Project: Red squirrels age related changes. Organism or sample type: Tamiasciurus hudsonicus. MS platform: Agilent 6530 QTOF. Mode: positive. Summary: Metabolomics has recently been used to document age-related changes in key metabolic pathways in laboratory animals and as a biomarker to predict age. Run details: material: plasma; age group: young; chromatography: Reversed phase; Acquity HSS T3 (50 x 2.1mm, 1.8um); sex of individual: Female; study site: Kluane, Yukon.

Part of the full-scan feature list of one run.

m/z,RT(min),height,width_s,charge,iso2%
572.350,22.40,2.5e3,3,-,-
644.367,22.40,2.4e3,4,-,-
902.542,22.40,2.4e3,5,-,-
352.320,22.41,1.1e4,3,-,-
692.409,22.41,9.1e3,4,1,-
834.577,22.41,6.5e3,6,1,-
295.227,22.41,5.5e3,5,-,-
684.408,22.41,5.2e3,2,-,-
659.371,22.41,4.7e3,4,-,-
830.544,22.41,4.5e3,5,-,-
714.407,22.41,4.4e3,4,1,-
748.438,22.41,3.7e3,9,1,-
337.671,22.41,3.4e3,3,-,-
746.444,22.41,3.3e3,3,-,-
864.522,22.41,3.3e3,4,-,-
758.440,22.41,2.7e3,6,1,-
291.229,22.41,2.6e3,9,-,-
670.399,22.41,2.6e3,3,-,-
685.394,22.41,2.4e3,10,-,-
424.363,22.41,2.4e3,3,-,-
780.458,22.41,2.2e3,7,-,-
818.585,22.41,6.5e3,7,1,-
754.425,22.41,5.4e3,3,-,-
846.538,22.41,4.2e3,7,-,-
663.408,22.41,2.8e3,5,-,-
865.514,22.41,2.2e3,8,-,-
104.108,22.42,6.7e3,5,-,-
511.354,22.42,3.1e3,4,-,-
805.007,22.43,8.9e3,3,2,-
552.317,22.43,8.6e3,3,2,-
810.986,22.43,7.2e3,3,2,-
560.311,22.43,5.8e3,4,-,-
612.326,22.43,5.7e3,6,1,-
549.814,22.43,4.5e3,3,-,-
548.811,22.43,4.0e3,3,-,-
512.412,22.43,3.9e3,3,-,-
624.286,22.43,3.1e3,3,-,-
810.487,22.43,3.0e3,7,-,-
543.331,22.43,2.7e3,7,-,-
240.100,22.43,2.6e3,3,-,-
